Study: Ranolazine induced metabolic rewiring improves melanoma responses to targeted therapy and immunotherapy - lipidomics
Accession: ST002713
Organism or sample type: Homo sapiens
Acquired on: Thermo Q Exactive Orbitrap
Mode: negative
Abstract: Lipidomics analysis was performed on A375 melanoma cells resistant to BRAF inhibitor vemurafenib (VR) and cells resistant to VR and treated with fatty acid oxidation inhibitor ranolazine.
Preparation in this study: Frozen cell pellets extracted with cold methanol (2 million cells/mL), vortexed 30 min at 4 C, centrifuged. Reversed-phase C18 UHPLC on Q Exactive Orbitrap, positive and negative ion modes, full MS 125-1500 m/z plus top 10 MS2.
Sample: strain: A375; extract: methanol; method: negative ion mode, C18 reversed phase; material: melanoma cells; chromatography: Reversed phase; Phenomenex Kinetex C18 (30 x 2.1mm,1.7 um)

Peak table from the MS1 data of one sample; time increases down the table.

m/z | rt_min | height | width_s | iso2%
292.846 | 0.25 | 5.8e6 | 5 | -
256.934 | 0.25 | 5.4e6 | 7 | -
290.849 | 0.25 | 4.6e6 | 5 | -
258.931 | 0.25 | 3.2e6 | 7 | -
316.872 | 0.25 | 3.1e6 | 7 | -
398.893 | 0.25 | 3.1e6 | 7 | -
398.875 | 0.25 | 3.1e6 | 7 | -
396.896 | 0.25 | 3.0e6 | 7 | -
294.842 | 0.25 | 2.8e6 | 5 | -
480.896 | 0.25 | 2.8e6 | 7 | -
478.899 | 0.25 | 2.6e6 | 7 | -
232.889 | 0.25 | 2.5e6 | 6 | -
234.887 | 0.25 | 2.4e6 | 6 | -
538.855 | 0.25 | 2.2e6 | 6 | -
318.869 | 0.25 | 2.1e6 | 7 | -
536.858 | 0.25 | 2.1e6 | 6 | -
318.887 | 0.25 | 2.0e6 | 7 | -
400.872 | 0.25 | 2.0e6 | 7 | -
620.859 | 0.25 | 1.9e6 | 6 | -
376.828 | 0.25 | 1.8e6 | 6 | -
514.810 | 0.25 | 1.8e6 | 6 | -
374.831 | 0.25 | 1.8e6 | 6 | -
374.849 | 0.25 | 1.8e6 | 6 | -
456.852 | 0.25 | 1.6e6 | 6 | -
174.930 | 0.25 | 1.5e6 | 7 | -
596.814 | 0.25 | 1.5e6 | 5 | -
456.834 | 0.25 | 1.5e6 | 7 | -
654.773 | 0.25 | 1.4e6 | 5 | -
458.831 | 0.25 | 1.4e6 | 7 | -
372.852 | 0.25 | 1.3e6 | 6 | -
454.855 | 0.25 | 1.3e6 | 6 | -
434.786 | 0.25 | 1.2e6 | 6 | -
572.769 | 0.25 | 1.2e6 | 4 | -
540.852 | 0.25 | 1.2e6 | 6 | -
516.808 | 0.25 | 1.2e6 | 5 | -
492.763 | 0.25 | 1.1e6 | 5 | -
594.817 | 0.25 | 1.1e6 | 5 | -
318.851 | 0.25 | 1.1e6 | 7 | -
512.813 | 0.25 | 1.1e6 | 5 | -
680.814 | 0.25 | 1.1e6 | 5 | -
598.812 | 0.25 | 1.1e6 | 5 | -
400.890 | 0.25 | 1.0e6 | 6 | -
656.769 | 0.25 | 1.0e6 | 6 | -
432.807 | 0.25 | 1.0e6 | 5 | -
432.789 | 0.25 | 9.4e5 | 5 | -
176.927 | 0.25 | 9.3e5 | 6 | -
540.834 | 0.25 | 9.0e5 | 6 | -
482.893 | 0.25 | 8.8e5 | 6 | -
538.837 | 0.25 | 8.6e5 | 6 | -
376.810 | 0.25 | 8.5e5 | 6 | -
376.846 | 0.25 | 8.2e5 | 5 | -
236.884 | 0.25 | 8.1e5 | 6 | -
516.789 | 0.25 | 7.9e5 | 5 | -
652.775 | 0.25 | 7.9e5 | 5 | -
458.849 | 0.25 | 7.7e5 | 7 | -
514.727 | 0.25 | 7.5e5 | 6 | -
176.909 | 0.25 | 6.7e5 | 7 | -
514.792 | 0.25 | 6.7e5 | 5 | -
572.686 | 0.25 | 6.6e5 | 5 | -
456.769 | 0.25 | 6.2e5 | 6 | -
436.765 | 0.25 | 5.9e5 | 6 | -
296.839 | 0.25 | 5.9e5 | 5 | -
378.825 | 0.25 | 5.9e5 | 5 | -
378.807 | 0.25 | 5.8e5 | 6 | -
490.683 | 0.25 | 5.8e5 | 7 | -
430.810 | 0.25 | 5.6e5 | 6 | -
714.728 | 0.25 | 5.4e5 | 5 | -
460.828 | 0.25 | 4.3e5 | 5 | -
432.724 | 0.25 | 4.1e5 | 5 | -
574.683 | 0.25 | 3.8e5 | 6 | -
362.982 | 0.26 | 1.1e7 | 8 | 32
282.958 | 0.26 | 1.0e7 | 7 | -
280.979 | 0.26 | 9.0e6 | 7 | 30
338.937 | 0.26 | 9.0e6 | 8 | -
444.985 | 0.26 | 7.2e6 | 7 | 33
258.913 | 0.26 | 7.0e6 | 8 | -
364.961 | 0.26 | 5.9e6 | 7 | -
340.934 | 0.26 | 5.7e6 | 8 | -
420.941 | 0.26 | 5.5e6 | 8 | -
340.917 | 0.26 | 5.3e6 | 7 | -
178.972 | 0.26 | 5.1e6 | 10 | -
502.944 | 0.26 | 4.2e6 | 7 | -
422.920 | 0.26 | 3.5e6 | 7 | -
198.975 | 0.26 | 3.5e6 | 7 | -
446.964 | 0.26 | 3.4e6 | 7 | -
422.938 | 0.26 | 3.3e6 | 8 | -
584.947 | 0.26 | 2.9e6 | 7 | -
560.902 | 0.26 | 2.6e6 | 6 | -
504.941 | 0.26 | 2.6e6 | 7 | -
562.900 | 0.26 | 2.4e6 | 7 | -
260.910 | 0.26 | 2.2e6 | 8 | -
504.923 | 0.26 | 2.2e6 | 7 | -
480.878 | 0.26 | 2.2e6 | 7 | -
642.906 | 0.26 | 1.8e6 | 7 | 84
200.954 | 0.26 | 1.7e6 | 8 | -
342.913 | 0.26 | 1.7e6 | 7 | -
528.967 | 0.26 | 1.6e6 | 7 | -
260.976 | 0.26 | 1.6e6 | 8 | -
618.861 | 0.26 | 1.5e6 | 6 | -
678.817 | 0.26 | 1.5e6 | 6 | -
702.862 | 0.26 | 1.3e6 | 7 | -
200.972 | 0.26 | 1.3e6 | 7 | -
482.875 | 0.26 | 1.2e6 | 7 | -
668.950 | 0.26 | 1.2e6 | 6 | -
724.909 | 0.26 | 1.1e6 | 6 | -
342.896 | 0.26 | 1.1e6 | 5 | -
584.864 | 0.26 | 1.1e6 | 7 | -
538.772 | 0.26 | 1.0e6 | 6 | -
342.931 | 0.26 | 8.5e5 | 7 | -
424.899 | 0.26 | 8.2e5 | 5 | -
260.892 | 0.26 | 7.8e5 | 6 | -
298.932 | 0.26 | 7.8e5 | 7 | -
506.920 | 0.26 | 7.8e5 | 6 | -
171.027 | 0.26 | 5.4e5 | 5 | -
610.969 | 0.26 | 5.4e5 | 6 | -
578.874 | 0.26 | 5.1e5 | 6 | -
564.860 | 0.26 | 5.0e5 | 5 | -
438.894 | 0.26 | 4.8e5 | 6 | -
212.090 | 0.26 | 4.4e5 | 5 | -
760.739 | 0.26 | 4.0e5 | 5 | -
694.790 | 0.26 | 3.8e5 | 5 | -
554.829 | 0.26 | 3.7e5 | 10 | -
786.861 | 0.26 | 3.7e5 | 5 | -
496.852 | 0.26 | 3.3e5 | 6 | -
667.954 | 0.26 | 3.3e5 | 6 | -
866.867 | 0.26 | 3.3e5 | 5 | -
356.908 | 0.26 | 3.2e5 | 5 | -
412.870 | 0.26 | 3.1e5 | 10 | -
438.912 | 0.26 | 2.9e5 | 7 | -
670.746 | 0.26 | 2.9e5 | 5 | -
646.818 | 0.26 | 2.9e5 | 6 | -
588.904 | 0.26 | 2.7e5 | 7 | -
544.940 | 0.26 | 2.4e5 | 7 | -
223.020 | 0.29 | 1.2e7 | 7 | -
526.988 | 0.29 | 4.9e6 | 8 | 30
608.992 | 0.29 | 3.2e6 | 7 | 25
690.994 | 0.29 | 2.1e6 | 7 | 26
134.046 | 0.29 | 1.6e6 | 7 | -
608.908 | 0.29 | 1.1e6 | 7 | -
567.006 | 0.29 | 9.4e5 | 7 | -
748.953 | 0.29 | 9.4e5 | 7 | -
644.820 | 0.29 | 9.0e5 | 6 | -
666.867 | 0.29 | 8.6e5 | 7 | -
460.959 | 0.29 | 7.7e5 | 7 | -
750.951 | 0.29 | 7.3e5 | 6 | -
624.965 | 0.29 | 7.3e5 | 7 | -
632.953 | 0.29 | 7.0e5 | 7 | -
806.912 | 0.29 | 6.4e5 | 6 | -
518.918 | 0.29 | 6.4e5 | 7 | -
600.921 | 0.29 | 6.1e5 | 7 | -
702.780 | 0.29 | 6.0e5 | 6 | -
830.957 | 0.29 | 5.9e5 | 7 | -
724.826 | 0.29 | 5.9e5 | 6 | -
668.865 | 0.29 | 5.8e5 | 7 | -
808.910 | 0.29 | 5.7e5 | 6 | -
378.956 | 0.29 | 5.7e5 | 8 | -
748.870 | 0.29 | 5.5e5 | 7 | -
726.825 | 0.29 | 5.0e5 | 6 | -
380.936 | 0.29 | 4.9e5 | 11 | -
682.924 | 0.29 | 4.5e5 | 6 | -
520.915 | 0.29 | 4.2e5 | 7 | -
660.879 | 0.29 | 4.1e5 | 6 | -
832.954 | 0.29 | 4.1e5 | 6 | -
750.870 | 0.29 | 3.9e5 | 7 | -
658.879 | 0.29 | 3.9e5 | 6 | -
806.829 | 0.29 | 3.7e5 | 6 | -
842.743 | 0.29 | 3.7e5 | 5 | -
520.896 | 0.29 | 3.7e5 | 7 | -
740.883 | 0.29 | 3.6e5 | 6 | -
830.874 | 0.29 | 3.6e5 | 6 | -
528.902 | 0.29 | 3.4e5 | 7 | -
602.920 | 0.29 | 3.3e5 | 7 | -
808.830 | 0.29 | 3.3e5 | 7 | -
866.787 | 0.29 | 3.2e5 | 6 | -
684.924 | 0.29 | 3.2e5 | 6 | -
326.111 | 0.29 | 3.1e5 | 6 | -
544.960 | 0.29 | 3.0e5 | 5 | -
888.832 | 0.29 | 2.9e5 | 7 | -
716.838 | 0.29 | 2.9e5 | 6 | -
800.839 | 0.29 | 2.9e5 | 6 | -
766.925 | 0.29 | 2.4e5 | 5 | -
587.948 | 0.29 | 2.2e5 | 5 | -
822.886 | 0.29 | 2.2e5 | 5 | -
141.016 | 0.31 | 5.4e7 | 11 | 1
387.026 | 0.31 | 2.5e7 | 7 | 2
305.023 | 0.31 | 2.2e7 | 7 | 2
469.029 | 0.31 | 1.5e7 | 7 | 3
551.033 | 0.31 | 8.5e6 | 7 | -
633.036 | 0.31 | 4.1e6 | 7 | -
715.039 | 0.31 | 2.0e6 | 7 | -
485.003 | 0.31 | 1.0e6 | 7 | -
345.016 | 0.31 | 8.8e5 | 6 | -
526.905 | 0.31 | 8.7e5 | 7 | -
403.000 | 0.31 | 8.6e5 | 8 | -
797.042 | 0.31 | 8.6e5 | 7 | -
690.912 | 0.31 | 8.6e5 | 7 | -
772.998 | 0.31 | 8.6e5 | 7 | -
542.962 | 0.31 | 7.6e5 | 7 | -
586.861 | 0.31 | 6.8e5 | 7 | -
649.010 | 0.31 | 6.2e5 | 6 | -
